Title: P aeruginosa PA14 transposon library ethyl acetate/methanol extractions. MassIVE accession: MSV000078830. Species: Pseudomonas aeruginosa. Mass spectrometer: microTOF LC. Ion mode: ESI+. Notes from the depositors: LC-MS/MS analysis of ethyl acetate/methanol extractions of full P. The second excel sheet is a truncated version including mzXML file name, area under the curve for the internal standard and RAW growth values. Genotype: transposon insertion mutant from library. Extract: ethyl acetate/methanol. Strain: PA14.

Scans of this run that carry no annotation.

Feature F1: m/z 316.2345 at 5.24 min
Product m/z  rel. int.
73.029  42
86.099  28
132.064  27
146.059  80
147.067  89
158.060  31
159.068  184
160.080  26
162.057  65
170.095  29
172.068  54
173.088  30
174.060  55
175.067  561
176.068  93
182.087  28
185.084  51
186.093  61
187.057  28
188.072  42
189.081  57
192.068  25
198.086  29
201.076  32
209.079  31
216.102  30
227.084  31
228.124  34
240.137  29
263.124  58
274.208  29
296.207  27
296.327  35
298.247  35
314.215  606
316.231  1000

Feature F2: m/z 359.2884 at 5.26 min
Product m/z  rel. int.
69.078  54
72.052  78
79.058  78
83.089  147
93.069  78
94.076  63
95.089  145
96.096  46
97.066  208
107.086  380
108.089  85
109.105  87
111.121  141
113.102  69
123.116  59
133.106  56
135.119  590
136.116  65
153.128  1000
154.131  178
161.155  46
171.143  200
209.136  41
247.121  41

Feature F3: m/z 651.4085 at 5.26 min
Product m/z  rel. int.
83.046  80
84.112  46
111.118  68
113.060  73
125.140  61
129.056  95
129.963  46
135.117  112
136.116  46
147.058  66
153.128  1000
154.062  66
154.136  54
159.066  46
171.141  458
172.146  63
173.151  85
173.789  58
189.134  66
196.073  63
211.104  51
213.081  58
239.096  119
257.100  112
263.165  73
323.258  46
326.248  75
649.452  41

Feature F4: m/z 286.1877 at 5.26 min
Product m/z  rel. int.
120.045  48
146.059  102
147.066  55
156.081  38
159.073  68
160.062  51
172.079  28
174.067  58
175.063  637
176.069  145
184.071  35
185.064  31
186.057  1000
187.054  109
188.070  314
189.079  174
196.216  36
200.077  57
201.080  51
202.087  70
205.136  51
214.126  38
231.097  35
235.106  51
246.140  45
259.158  35
284.346  49

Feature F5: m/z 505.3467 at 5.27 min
Product m/z  rel. int.
93.072  40
95.089  27
97.068  47
107.087  42
109.103  24
111.119  54
125.133  21
135.118  264
136.124  50
153.129  1000
154.132  117
171.139  583
172.141  54
189.150  22

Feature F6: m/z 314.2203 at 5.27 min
Product m/z  rel. int.
115.008  72
120.045  67
144.044  63
145.017  53
146.063  244
147.072  95
149.028  84
159.069  225
161.041  51
162.054  78
167.070  69
171.069  57
172.076  76
174.054  57
175.062  653
176.065  126
178.050  53
186.059  141
188.073  120
189.077  69
198.090  76
199.063  57
201.085  53
202.080  76
203.060  61
209.090  72
214.096  51
225.077  114
227.102  112
228.097  51
231.126  61
245.108  208
249.129  57
258.153  53
312.222  154
314.219  1000

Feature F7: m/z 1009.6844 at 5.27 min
Product m/z  rel. int.
85.032  30
129.058  48
135.119  93
147.068  25
153.129  527
154.132  49
171.141  1000
172.142  105
189.150  359
190.154  31
201.079  21
239.092  89
257.103  43
275.114  55
293.127  140
323.261  36
341.272  117
342.277  45
359.282  193
360.285  36

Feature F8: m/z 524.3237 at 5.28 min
Product m/z  rel. int.
71.049  104
85.032  290
98.977  110
129.056  104
130.057  79
135.121  189
136.123  95
141.917  95
153.128  492
154.135  155
168.073  104
171.143  107
185.014  91
189.147  85
192.042  79
209.076  123
211.132  678
227.098  259
230.148  98
245.112  123
264.127  79
269.113  88
271.124  85
281.122  95
294.334  79
313.139  98
339.184  110
341.171  85
357.188  934
373.231  145
375.106  85
381.264  1000
409.172  148
415.241  110
417.224  82
520.381  107

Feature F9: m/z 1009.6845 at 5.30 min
Product m/z  rel. int.
85.031  22
111.047  26
111.116  24
129.058  41
135.118  98
147.067  61
153.057  43
153.129  710
154.131  45
171.140  1000
172.143  89
173.144  34
189.150  429
190.150  25
201.077  27
239.092  95
257.105  76
275.113  57
293.126  105
323.262  29
341.269  142
342.274  29
359.280  165
360.280  55

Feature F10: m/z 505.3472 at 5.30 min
Product m/z  rel. int.
81.071  28
93.070  27
95.088  56
97.068  64
107.086  59
109.104  53
111.115  93
125.103  21
135.118  422
136.122  61
153.130  1000
154.133  98
171.139  566
172.143  53

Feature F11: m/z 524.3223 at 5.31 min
Product m/z  rel. int.
135.121  129
136.123  78
153.131  535
154.132  75
155.080  62
158.985  73
171.137  234
183.095  86
185.084  73
187.058  164
189.155  62
203.099  65
211.131  887
221.092  86
227.103  156
228.228  108
244.174  62
245.041  65
245.111  105
249.119  102
263.118  67
281.164  94
287.133  94
311.224  62
317.133  73
319.134  78
325.255  67
341.324  65
357.191  629
363.238  89
381.260  1000
382.264  126
411.217  65
415.231  73
423.260  62
521.312  67

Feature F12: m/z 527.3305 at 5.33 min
Product m/z  rel. int.
97.067  54
132.005  73
169.054  157
171.139  68
179.148  54
185.083  84
187.059  238
197.172  76
203.096  62
208.123  92
211.132  1000
212.133  209
242.156  54
258.150  73
260.164  65
270.187  119
289.173  51
314.301  89
316.112  97
324.227  81
353.129  73
357.194  626
358.200  184
373.157  51
379.761  76
381.260  686
382.267  200
383.241  49
384.183  70
413.093  125
414.130  92
509.345  70
525.341  35

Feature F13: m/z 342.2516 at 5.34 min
Product m/z  rel. int.
116.049  93
144.051  123
158.060  216
159.070  918
160.070  424
162.052  161
163.060  104
172.078  1000
173.090  306
174.055  76
175.064  150
183.070  145
184.079  148
185.085  210
186.092  429
187.097  158
188.077  150
197.100  104
198.095  120
200.104  161
212.105  87
214.121  123
215.975  104
226.128  76
228.141  85
229.148  82
240.235  93
242.154  137
244.133  380
254.155  238
270.138  96
272.170  115
300.195  104
312.236  101
324.234  719
340.241  153

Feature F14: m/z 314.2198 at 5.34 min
Product m/z  rel. int.
95.054  65
120.047  67
129.049  36
132.049  39
146.057  79
147.068  55
159.067  104
160.064  38
161.049  33
170.101  192
171.107  121
173.086  96
174.053  164
175.064  534
176.068  116
184.082  90
185.082  91
186.056  228
188.072  234
189.050  42
198.092  37
199.096  74
200.064  41
202.152  50
212.071  42
213.118  32
214.087  37
215.086  41
221.101  36
245.098  81
256.139  45
263.123  36
272.205  42
297.216  43
312.209  189
314.215  1000

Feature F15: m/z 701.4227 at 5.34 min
Product m/z  rel. int.
87.048  58
129.056  82
153.054  89
169.049  70
171.135  63
187.066  60
203.014  92
211.131  173
223.038  58
227.083  53
240.176  55
245.063  58
251.145  58
263.040  92
273.153  60
283.145  72
294.180  92
307.200  82
315.107  930
316.106  200
331.132  80
333.115  214
375.265  53
386.097  65
409.297  1000
410.296  226
411.902  63
437.208  92
449.204  65
503.238  234
504.246  84
531.275  272
555.352  354
556.353  80
651.133  70
658.930  133

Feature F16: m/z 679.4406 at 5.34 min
Product m/z  rel. int.
75.047  41
83.050  214
85.031  118
93.071  46
97.099  64
111.077  59
129.060  69
135.117  226
147.065  132
151.034  36
153.058  136
153.128  1000
154.133  69
157.127  46
159.065  94
163.149  521
164.154  79
165.093  46
171.072  89
171.138  701
172.140  111
181.160  923
182.162  136
183.068  52
189.151  42
195.074  48
199.169  691
200.171  96
201.080  80
213.071  41
217.177  62
219.181  39
239.092  242
257.102  145
275.117  90
293.122  170

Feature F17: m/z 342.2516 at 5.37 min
Product m/z  rel. int.
146.062  110
158.063  285
159.071  1000
162.053  72
163.061  102
172.079  621
173.079  105
174.049  72
175.065  500
176.065  72
177.073  94
183.074  86
184.078  204
185.083  122
186.096  243
188.070  461
198.097  232
199.101  77
201.106  86
210.095  72
214.124  94
225.118  169
226.133  72
228.131  77
230.119  72
232.115  102
240.137  88
244.144  135
254.154  155
281.293  80
282.181  75
283.274  75
324.233  450
325.240  113
326.232  83
340.264  141

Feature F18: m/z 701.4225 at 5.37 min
Product m/z  rel. int.
129.056  71
147.066  51
169.049  126
171.069  86
203.051  55
211.141  60
213.081  33
221.063  61
239.158  141
240.156  53
257.107  43
305.136  40
315.106  704
316.108  93
317.121  69
333.112  94
373.071  40
373.157  56
385.221  91
409.170  73
409.294  638
410.302  144
411.299  46
462.280  51
479.081  38
503.248  210
530.418  56
531.299  38
537.207  38
555.349  193
556.348  68
557.359  45
584.258  46
586.185  31
699.424  40
701.415  1000

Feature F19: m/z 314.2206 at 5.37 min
Product m/z  rel. int.
81.071  43
123.052  28
146.064  155
147.069  155
154.057  42
158.070  30
159.084  86
160.046  62
170.099  28
172.076  80
174.054  119
175.063  671
176.070  100
184.073  76
185.083  39
185.986  37
186.059  306
187.057  36
188.072  263
189.072  59
200.078  52
202.089  45
204.115  33
212.105  59
216.100  45
226.085  30
227.093  31
230.119  42
247.131  36
256.150  33
272.080  36
296.338  34
312.212  137
314.219  1000

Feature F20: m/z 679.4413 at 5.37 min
Product m/z  rel. int.
81.071  67
83.051  85
85.029  63
97.093  69
107.089  94
111.047  104
111.115  87
121.102  68
130.058  47
135.118  219
139.145  72
143.116  47
147.066  75
153.057  150
153.130  1000
154.136  86
163.148  467
164.157  48
171.140  627
172.139  65
177.064  48
179.072  100
181.160  892
182.167  98
189.154  134
193.085  59
199.170  823
200.175  131
201.075  46
217.186  120
221.072  61
239.094  211
257.104  133
275.118  60
276.121  47
293.122  289

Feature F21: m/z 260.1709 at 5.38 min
Product m/z  rel. int.
119.035  105
146.055  135
147.080  49
148.072  94
161.049  142
175.064  1000
176.065  206
186.056  79
188.073  206
258.160  139

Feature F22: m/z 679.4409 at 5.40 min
Product m/z  rel. int.
69.075  24
83.051  28
85.032  65
97.065  33
107.085  62
109.108  24
123.119  23
125.100  42
129.057  82
135.118  139
136.116  52
137.062  23
137.129  26
139.112  27
147.062  31
153.060  75
153.128  781
154.134  71
163.150  367
164.153  37
171.069  61
171.139  383
172.141  92
181.160  1000
182.166  34
189.151  52
199.171  784
200.174  91
201.072  39
201.166  23
217.183  62
239.096  135
257.102  97
275.112  104
293.128  81
294.126  34

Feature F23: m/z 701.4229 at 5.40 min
Product m/z  rel. int.
85.030  71
95.049  39
111.051  43
147.058  49
153.062  38
164.170  36
171.069  108
187.093  45
200.997  87
203.025  81
209.080  53
211.131  130
227.026  38
239.164  120
263.041  63
275.042  38
315.104  663
317.112  101
318.132  43
333.119  159
334.131  36
358.190  41
385.228  88
401.184  49
409.292  1000
410.288  180
411.300  39
412.291  41
503.249  269
504.253  49
531.277  115
555.232  42
555.355  165
556.363  56
589.307  38
593.803  60

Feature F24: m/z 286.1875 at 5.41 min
Product m/z  rel. int.
146.056  201
147.070  165
150.096  40
159.069  100
162.054  59
165.119  72
172.079  89
174.056  197
175.064  764
176.074  146
184.079  112
185.072  61
186.056  1000
187.064  205
188.073  388
189.076  47
197.088  49
198.095  78
199.083  47
200.074  64
201.085  51
202.090  233
203.087  76
214.096  42
216.101  64
219.767  55
224.116  42
228.122  72
240.145  66
241.145  81
264.169  59
269.175  51
284.144  53
284.327  197

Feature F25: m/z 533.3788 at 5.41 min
Product m/z  rel. int.
81.071  253
83.086  135
93.074  72
95.087  93
96.090  56
109.105  72
111.125  60
119.090  56
121.102  161
129.132  77
135.120  237
137.133  128
138.139  53
139.118  67
153.127  1000
154.133  79
161.132  251
163.147  221
171.140  435
179.139  198
181.157  333
182.156  51
199.173  240
229.163  53
258.143  86
260.154  67
301.130  47
363.190  53
382.162  58
401.222  47
512.328  84
531.387  95

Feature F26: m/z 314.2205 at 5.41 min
Product m/z  rel. int.
115.090  107
130.065  74
139.965  94
144.082  94
146.060  77
147.061  121
159.066  101
160.040  67
162.070  111
174.054  121
175.063  1000
176.071  128
179.089  91
186.055  611
187.066  111
188.068  151
190.086  64
199.069  131
200.078  181
201.069  44
202.083  91
203.087  70
207.094  64
214.096  91
224.106  84
225.138  77
226.085  114
242.156  121
258.225  74
260.068  81
296.327  91
312.207  221

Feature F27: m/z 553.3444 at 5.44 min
Product m/z  rel. int.
111.125  116
159.073  98
169.056  232
187.060  241
203.023  161
211.133  348
215.133  89
247.090  103
253.139  112
256.139  107
260.185  174
270.190  107
285.165  107
286.167  107
297.260  98
300.213  129
356.286  183
357.194  1000
358.185  451
359.200  103
383.205  152
390.279  98
395.244  89
407.272  929
408.280  321
409.270  165
411.191  103
449.285  98
465.245  112
465.451  147
473.309  94
475.363  112
491.282  134
550.625  67
551.353  71
551.611  103

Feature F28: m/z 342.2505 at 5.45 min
Product m/z  rel. int.
129.070  354
146.062  645
147.120  329
159.065  329
161.041  241
163.061  241
172.080  658
174.052  354
175.064  949
176.068  835
184.076  937
186.099  304
188.072  1000
189.076  367
196.078  278
200.097  569
202.007  418
202.098  304
240.156  329
245.220  316
298.151  304
300.268  367
340.262  975

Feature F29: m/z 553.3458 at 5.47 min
Product m/z  rel. int.
98.979  73
116.992  50
154.049  46
169.047  189
187.056  71
198.086  52
211.130  776
212.132  127
219.153  69
230.990  52
237.142  83
240.136  44
242.156  75
245.021  44
250.176  44
253.108  52
255.191  44
258.112  44
268.193  52
269.164  46
284.154  46
317.132  44
342.124  48
343.104  71
350.188  52
357.186  884
358.205  160
359.179  64
382.249  54
407.278  1000
408.277  256
409.309  79
451.232  48
462.061  50
535.352  46
551.003  46

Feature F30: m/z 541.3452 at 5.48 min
Product m/z  rel. int.
169.042  283
187.052  146
192.881  114
207.012  110
209.080  114
211.128  146
225.148  886
226.143  269
229.056  119
243.149  132
247.040  96
260.162  132
278.180  110
279.169  128
286.174  137
288.198  178
300.787  114
312.146  183
317.200  137
329.116  151
343.174  96
357.184  333
368.786  187
371.207  662
377.342  100
395.273  1000
396.276  297
433.245  128
436.315  105
445.348  105
454.216  155
477.269  100
497.285  105
523.306  100
538.359  146
539.348  100

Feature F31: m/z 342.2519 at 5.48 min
Product m/z  rel. int.
133.062  138
158.070  126
159.073  192
160.080  132
162.059  293
163.061  144
169.098  198
172.070  431
174.060  251
175.066  617
176.070  251
184.080  695
186.077  203
187.066  156
188.070  1000
189.081  156
192.085  186
198.095  455
199.101  323
200.080  245
201.070  156
212.111  251
226.124  120
237.173  156
254.154  120
268.130  126
296.206  126
324.232  162
328.273  144
339.254  162
340.252  287
340.358  114

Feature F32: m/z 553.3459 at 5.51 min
Product m/z  rel. int.
170.053  63
172.087  68
187.077  81
196.037  76
204.115  58
211.133  473
212.142  180
219.134  56
228.122  63
253.118  58
268.169  73
270.190  165
271.165  76
287.128  63
296.199  99
297.238  68
309.920  78
311.246  71
315.228  58
316.032  58
317.132  81
319.042  68
339.148  66
357.193  850
358.184  251
359.188  61
373.157  63
377.268  86
383.197  127
389.234  63
407.278  1000
408.289  165
409.277  114
410.286  66
511.072  61
551.677  84

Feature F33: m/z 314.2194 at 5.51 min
Product m/z  rel. int.
81.071  93
142.944  89
145.070  101
146.064  578
147.070  270
155.127  84
159.081  97
168.080  106
170.053  93
173.084  97
174.055  245
175.064  1000
176.071  114
185.075  148
186.058  591
187.057  101
188.074  460
189.080  118
199.056  156
200.073  106
201.083  118
202.092  224
203.096  97
214.112  241
220.012  89
226.085  135
258.224  118
260.082  122
272.195  106
281.111  143
312.185  304

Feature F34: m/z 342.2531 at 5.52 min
Product m/z  rel. int.
116.049  203
142.959  155
145.047  203
146.062  602
160.076  171
162.055  521
172.073  293
174.058  325
175.064  585
176.056  285
184.075  415
187.057  390
188.071  1000
189.072  333
197.082  203
198.086  626
199.065  293
202.085  317
210.095  179
214.096  220
228.131  244
240.127  285
241.087  106
324.225  236
325.231  163
340.263  642

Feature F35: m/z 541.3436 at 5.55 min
Product m/z  rel. int.
169.053  204
171.169  58
174.059  58
187.048  131
197.064  93
198.122  82
207.012  87
211.133  428
212.136  120
215.067  79
225.139  99
263.123  73
279.191  99
283.267  67
284.176  70
297.117  61
312.157  99
314.210  67
340.329  79
341.335  79
342.148  70
357.185  510
358.178  58
371.201  382
372.246  79
385.233  58
395.280  685
396.291  213
397.261  93
407.155  67
409.860  64
441.215  70
497.262  79
539.344  50
541.339  1000

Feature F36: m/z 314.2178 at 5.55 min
Product m/z  rel. int.
131.084  63
146.060  153
158.054  53
159.068  35
160.046  47
170.061  61
172.079  94
174.052  76
175.066  233
176.066  106
186.050  184
186.238  47
188.071  135
189.072  88
195.110  47
200.087  47
201.084  43
202.089  104
210.086  68
215.086  43
216.115  49
217.166  45
254.113  41
257.140  59
258.850  70
260.061  61
296.324  72
304.113  49
312.203  280
314.215  1000

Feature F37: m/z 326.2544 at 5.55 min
Product m/z  rel. int.
93.071  41
95.074  25
128.066  22
143.000  32
159.073  185
167.123  25
168.081  26
172.078  214
173.088  34
184.076  200
185.005  37
185.082  97
186.089  38
186.230  26
190.033  40
195.021  34
198.092  48
206.022  31
209.094  25
211.094  29
214.115  22
221.120  22
225.080  50
235.106  26
247.100  31
253.110  44
263.082  32
271.134  31
284.305  28
289.155  39
324.225  40
326.250  1000

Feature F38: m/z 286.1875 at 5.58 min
Product m/z  rel. int.
104.052  54
115.059  45
116.049  57
130.086  40
132.086  40
146.062  104
147.062  128
148.072  101
157.062  40
159.073  44
161.081  50
162.068  45
168.081  59
172.096  42
174.050  153
175.064  702
182.104  57
183.068  72
184.077  39
186.057  1000
187.070  89
188.072  474
189.074  104
192.068  79
196.072  44
200.071  77
201.081  45
215.114  45
226.124  34
230.119  44
245.170  37
272.162  42
284.208  42
284.326  94

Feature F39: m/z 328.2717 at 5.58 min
Product m/z  rel. int.
100.022  50
117.061  50
145.070  50
146.058  91
147.045  87
148.026  62
159.068  351
160.040  68
172.075  651
173.079  64
183.034  59
184.076  371
185.014  48
185.084  447
186.084  166
187.231  48
189.041  91
203.023  96
203.096  48
209.126  75
215.151  64
217.035  68
221.025  68
227.093  80
228.127  66
229.076  87
235.106  68
239.130  68
245.101  80
253.108  57
271.124  123
289.140  50
311.156  57
312.157  71
326.253  1000
326.380  171

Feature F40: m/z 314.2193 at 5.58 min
Product m/z  rel. int.
117.095  47
117.952  51
129.070  53
146.053  61
147.077  40
160.072  125
170.053  55
174.058  47
175.067  312
176.066  87
180.079  49
183.086  42
184.070  67
186.058  144
187.066  63
188.065  168
197.136  49
199.065  61
200.064  47
202.080  51
214.096  38
227.102  43
235.096  59
242.116  69
260.061  71
263.164  45
272.164  43
281.143  42
296.327  57
312.193  91
314.215  1000
